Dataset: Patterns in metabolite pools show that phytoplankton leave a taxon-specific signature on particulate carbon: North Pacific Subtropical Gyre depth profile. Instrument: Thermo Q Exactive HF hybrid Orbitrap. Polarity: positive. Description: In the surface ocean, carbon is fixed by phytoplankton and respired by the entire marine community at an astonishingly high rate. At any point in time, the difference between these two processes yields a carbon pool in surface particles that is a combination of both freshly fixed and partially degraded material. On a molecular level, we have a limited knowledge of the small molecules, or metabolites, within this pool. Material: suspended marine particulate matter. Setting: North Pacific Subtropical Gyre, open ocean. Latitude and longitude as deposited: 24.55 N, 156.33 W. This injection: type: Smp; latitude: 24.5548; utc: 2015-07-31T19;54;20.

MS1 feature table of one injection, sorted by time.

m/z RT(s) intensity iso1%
95.050 574 1.7e5 -
127.039 574 1.5e5 -
105.043 574 1.0e5 -
295.191 574 7.1e4 -
223.064 574 6.9e4 -
126.055 574 5.9e4 -
96.045 574 5.2e4 -
143.034 574 4.9e4 -
110.060 574 4.4e4 -
352.306 575 5.7e4 -
297.243 575 4.4e4 -
419.243 576 3.6e5 27
436.270 576 2.7e5 27
195.123 576 1.6e5 -
288.290 576 1.4e5 19
373.238 576 7.4e4 -
290.639 576 1.3e5 33
401.233 576 1.2e5 -
270.125 576 5.5e4 -
251.164 577 1.1e5 16
556.370 577 6.7e4 30
227.201 578 4.5e4 -
275.164 580 5.2e4 -
156.991 582 1.4e5 -
141.047 582 1.0e5 -
95.050 582 9.5e4 -
195.123 583 1.4e5 -
325.201 583 5.2e4 -
321.131 584 1.4e5 19
337.105 584 8.3e4 26
308.280 584 4.6e4 -
149.060 584 8.3e4 -
335.222 584 4.4e4 -
230.248 585 5.3e4 -
95.050 586 9.1e4 -
98.985 586 1.2e5 -
305.192 586 6.1e4 -
267.172 587 1.5e5 13
140.011 587 1.0e5 -
315.196 587 5.1e4 -
474.211 587 5.0e4 26
95.050 588 8.6e4 -
433.259 588 5.8e4 25
313.235 588 4.6e4 -
111.021 589 3.6e5 -
308.280 589 5.7e4 -
141.047 589 1.9e5 -
195.123 589 1.5e5 -
291.253 589 5.7e4 -
275.201 590 4.3e4 -
95.050 590 8.3e4 -
195.123 591 1.6e5 -
204.139 591 7.4e4 -
127.039 591 6.9e4 -
295.191 591 5.4e4 -
136.062 592 3.9e5 -
141.047 592 2.1e5 -
267.172 592 1.4e5 13
200.201 593 1.6e5 12
90.009 593 4.3e4 -
188.564 594 1.3e5 -
195.123 594 1.2e5 -
274.090 594 4.7e4 -
94.546 594 1.2e5 -
216.096 594 5.6e4 -
199.988 594 6.6e5 -
123.545 596 9.1e4 -
132.035 597 5.7e4 -
372.275 597 1.2e5 19
277.180 597 7.7e4 -
295.191 598 1.6e5 22
188.564 598 1.2e5 -
327.217 598 5.3e4 -
349.199 598 4.3e4 -
109.524 598 6.9e4 -
199.988 598 6.3e5 -
195.123 598 1.5e5 -
95.050 598 1.4e5 -
141.047 598 1.2e5 -
224.012 599 4.7e5 -
274.036 599 9.0e4 13
216.097 600 4.9e4 -
95.050 600 1.4e5 -
315.196 601 3.1e5 18
136.062 602 4.4e5 -
141.047 602 2.2e5 -
95.050 602 1.6e5 -
127.039 602 1.5e5 -
614.412 602 6.1e4 29
126.055 602 4.3e4 -
305.633 602 6.4e4 -
373.238 602 4.8e4 -
401.233 603 1.2e5 28
297.647 603 8.0e4 38
277.133 603 6.0e4 -
190.050 603 8.8e4 -
279.159 604 2.3e5 16
95.050 605 9.0e4 -
269.211 606 9.0e4 22
95.050 607 1.5e5 -
255.232 607 4.9e4 -
95.050 609 1.0e5 -
259.166 609 5.3e4 -
398.227 609 4.7e4 -
214.253 611 7.2e4 -
325.238 612 1.2e5 27
450.286 612 6.8e4 26
370.296 612 4.8e4 -
478.317 612 4.3e4 30
141.047 612 6.6e4 -
277.180 614 3.9e5 19
188.564 614 7.9e4 -
221.117 614 7.2e4 -
415.248 615 6.5e4 28
297.646 615 5.4e4 -
285.119 615 5.3e4 28
141.047 616 9.1e4 -
399.251 617 2.6e5 19
444.309 617 4.2e4 -
322.295 618 1.8e5 17
305.269 618 1.6e5 18
297.058 618 1.5e5 13
327.251 618 1.5e5 22
116.053 618 6.9e4 -
350.327 618 4.9e4 -
261.243 618 1.5e5 17
267.251 618 5.7e4 -
283.224 619 6.8e4 -
349.162 620 1.2e5 22
163.075 620 6.5e4 -
136.062 621 3.7e5 -
141.047 621 2.0e5 -
195.123 621 1.5e5 -
127.039 621 8.5e4 -
105.043 621 4.2e4 -
293.175 622 6.0e4 -
123.551 623 6.6e4 -
195.020 623 1.8e5 -
209.077 623 9.7e4 -
672.454 623 6.5e4 33
95.050 624 1.2e5 -
188.564 624 1.2e5 -
169.141 624 1.0e5 -
172.153 624 7.7e4 -
450.285 624 4.4e4 -
271.227 624 1.2e5 17
433.259 624 5.6e4 33
219.174 626 2.4e5 14
216.096 626 5.6e4 -
95.050 627 1.0e5 -
249.185 627 3.7e5 15
90.009 627 4.5e4 -
199.988 628 6.0e5 -
209.077 628 7.7e4 -
237.020 628 5.3e4 -
194.118 629 4.9e5 -
380.301 629 4.4e4 -
321.243 629 8.0e4 -
336.275 630 6.6e4 -
127.039 630 4.9e4 -
341.230 631 4.7e4 -
156.991 632 1.4e5 -
327.078 632 2.9e5 18
372.136 632 6.1e4 -
196.550 633 5.9e4 -
424.364 633 5.3e4 -
188.564 634 9.1e4 -
156.991 635 1.3e5 -
380.337 635 6.2e4 -
321.243 636 5.8e4 -
95.050 637 1.0e5 -
269.248 637 8.0e4 -
141.047 637 7.0e4 -
388.244 637 5.0e4 -
90.009 638 4.3e4 -
199.988 638 5.5e5 -
188.564 638 9.6e4 -
109.524 639 5.9e4 -
349.163 639 6.2e5 -
343.154 639 2.5e5 -
105.034 639 7.2e4 -
163.076 640 4.4e5 9
365.136 640 3.2e5 22
388.212 640 2.0e5 23
350.166 640 1.3e5 -
197.020 640 1.3e5 -
301.141 640 4.5e4 -
360.181 640 1.5e5 23
344.158 640 5.6e4 -
348.162 640 4.7e4 -
296.461 641 4.4e4 -
297.460 641 4.3e4 -
188.564 642 7.1e4 -
199.988 643 5.4e5 -
190.050 643 2.9e5 11
277.180 643 1.3e5 -
326.194 643 8.9e4 21
730.496 643 5.8e4 52
205.086 643 5.6e4 -
285.167 643 4.3e4 -
341.267 644 6.8e4 -
109.524 644 5.9e4 -
336.311 644 8.6e4 17
141.047 644 8.3e4 -
319.285 644 6.9e4 -
156.991 645 1.2e5 -
199.988 645 5.2e5 -
475.298 645 5.0e4 -
275.258 645 5.3e4 -
156.991 648 1.1e5 -
141.047 648 5.2e4 -
199.988 649 5.4e5 -
199.988 651 5.3e5 -
228.232 653 6.4e4 16
156.991 654 1.2e5 -
219.175 656 5.5e4 -
358.202 656 2.8e5 21
91.055 656 2.1e5 9
319.152 656 2.0e5 22
335.126 656 1.7e5 20
482.406 656 1.0e5 31
149.024 657 3.9e5 9
190.050 657 1.2e5 -
156.991 657 1.1e5 -
205.086 657 5.0e4 -
421.353 657 4.3e4 30
438.379 657 2.5e5 23
443.335 657 7.5e4 29
199.988 658 5.3e5 -
394.353 659 3.2e5 23
377.326 659 9.3e4 22
788.538 659 5.6e4 -
399.309 659 7.9e4 24
422.384 659 5.2e4 29
350.327 660 1.8e5 21
355.282 660 1.2e5 19
156.991 660 1.1e5 -
199.988 661 5.4e5 -
519.220 661 1.1e5 25
132.035 661 6.0e4 -
554.257 661 5.3e4 33
95.050 663 8.5e4 -
141.047 663 8.4e4 -
115.059 663 4.5e4 -
199.988 664 5.2e5 -
95.050 666 6.3e4 -
143.061 668 2.8e5 -
199.988 669 5.2e5 -
299.258 676 6.5e4 -
199.988 676 4.9e5 -
108.023 676 5.0e4 -
496.421 677 1.0e5 30
141.047 677 4.5e4 -
199.988 678 4.9e5 -
452.395 679 2.5e5 28
457.350 679 1.0e5 23
435.368 679 4.7e4 29
391.342 680 8.9e4 26
115.059 680 4.4e4 -
408.369 681 2.7e5 24
413.324 681 7.9e4 -
364.342 682 7.6e4 25
369.298 682 6.5e4 21
216.096 682 4.2e4 -
143.562 684 4.7e4 -
130.035 684 1.4e5 -
403.233 685 4.4e4 -
196.550 685 4.3e4 -
141.047 687 4.7e4 -
598.453 687 4.2e4 34
224.989 688 4.4e4 -
141.047 689 4.5e4 -
95.050 690 8.5e4 -
554.427 690 5.0e4 -
510.401 692 5.6e4 -
199.988 694 4.5e5 -
115.060 695 4.6e4 -
466.374 696 5.4e4 32
422.348 700 6.2e4 -
256.264 702 1.4e5 15
317.314 702 8.0e4 22
284.295 702 6.0e4 -
199.988 702 4.4e5 -
115.060 702 4.5e4 -
378.322 703 4.5e4 22
284.331 707 7.2e4 24
480.158 708 4.3e4 43
441.242 708 2.5e5 22
476.280 708 2.2e5 21
459.253 708 1.0e5 18
504.311 708 1.0e5 30
481.235 708 7.7e4 -
115.059 710 4.4e4 -
130.522 711 1.2e5 -
95.050 712 7.7e4 -
141.047 712 4.6e4 -
519.370 713 5.8e4 60
115.060 713 5.0e4 -
409.314 714 3.6e5 24
425.288 714 3.6e5 23
403.306 714 1.1e5 25
171.138 714 1.0e5 -
448.364 714 4.8e4 22
420.332 714 2.1e5 24
115.060 715 5.2e4 -
270.316 717 6.6e4 18
156.991 719 1.0e5 -
115.060 721 5.0e4 -
548.391 724 1.0e5 58
115.060 725 4.8e4 -
609.341 726 8.9e4 42
593.367 727 1.5e5 35
604.385 727 1.2e5 42
115.059 733 4.9e4 -
577.412 734 1.1e5 61
156.991 735 8.2e4 -
312.677 735 6.9e4 -
109.524 736 5.1e4 -
271.275 737 3.1e5 16
212.986 737 5.8e4 -
129.536 738 9.6e4 -
156.991 738 1.0e5 -
115.060 739 5.1e4 -
216.096 741 4.3e4 -
284.295 743 8.3e4 24
606.433 743 1.4e5 59
180.022 744 5.3e4 -
132.035 745 5.8e4 -
115.059 751 4.3e4 -
635.454 752 1.1e5 81
156.991 752 8.7e4 -
554.177 752 8.5e4 39
156.991 754 8.8e4 -
115.059 754 5.4e4 -
115.060 758 5.5e4 -
131.035 759 1.6e5 -
664.474 761 1.2e5 81
384.348 764 1.8e5 25
338.342 764 9.8e4 26
156.991 764 8.6e4 -
115.059 766 4.9e4 -
693.495 769 1.1e5 82
123.046 769 1.1e5 -
216.095 770 5.2e4 -
115.060 770 5.1e4 -
156.991 770 8.2e4 -
216.096 771 4.9e4 -
109.524 771 4.7e4 -
641.472 771 4.3e4 -
115.060 772 4.7e4 -
156.991 774 7.8e4 -
724.994 776 4.3e4 51
722.516 777 1.4e5 76
371.316 777 7.4e4 23
156.991 780 8.2e4 -
115.059 782 5.5e4 -
751.537 784 1.1e5 95
115.060 785 5.1e4 -
338.342 786 5.6e5 23
156.991 788 7.9e4 -
115.060 788 5.7e4 -
628.195 790 7.7e4 49
156.991 790 7.2e4 -
780.558 790 1.1e5 82
115.059 791 6.2e4 -
156.991 795 6.8e4 -
809.579 796 8.4e4 99
156.991 799 7.5e4 -
115.059 799 5.6e4 -
156.991 801 6.7e4 -
838.600 803 8.0e4 88
115.060 808 6.3e4 -
867.621 808 6.5e4 82
123.046 809 8.2e4 -
156.991 809 6.3e4 -
115.060 810 5.4e4 -
205.017 811 2.6e5 -
109.524 813 4.5e4 -
156.991 814 6.6e4 -
115.060 815 5.8e4 -
702.214 822 6.9e4 58
115.059 826 5.9e4 -
156.991 827 6.2e4 -
477.293 829 4.6e4 34
115.060 830 5.9e4 -
156.991 830 5.9e4 -
434.371 832 5.0e4 35
156.991 833 5.4e4 -
447.347 833 1.4e5 30
531.409 834 9.0e4 34
156.991 837 5.4e4 -
156.991 842 5.7e4 -
216.096 843 5.0e4 -
368.425 846 1.5e5 30
776.233 849 5.6e4 68
536.166 858 8.3e4 37
156.991 862 4.8e4 -
582.594 866 6.8e4 43
537.536 866 5.9e5 37
543.544 866 1.0e5 36
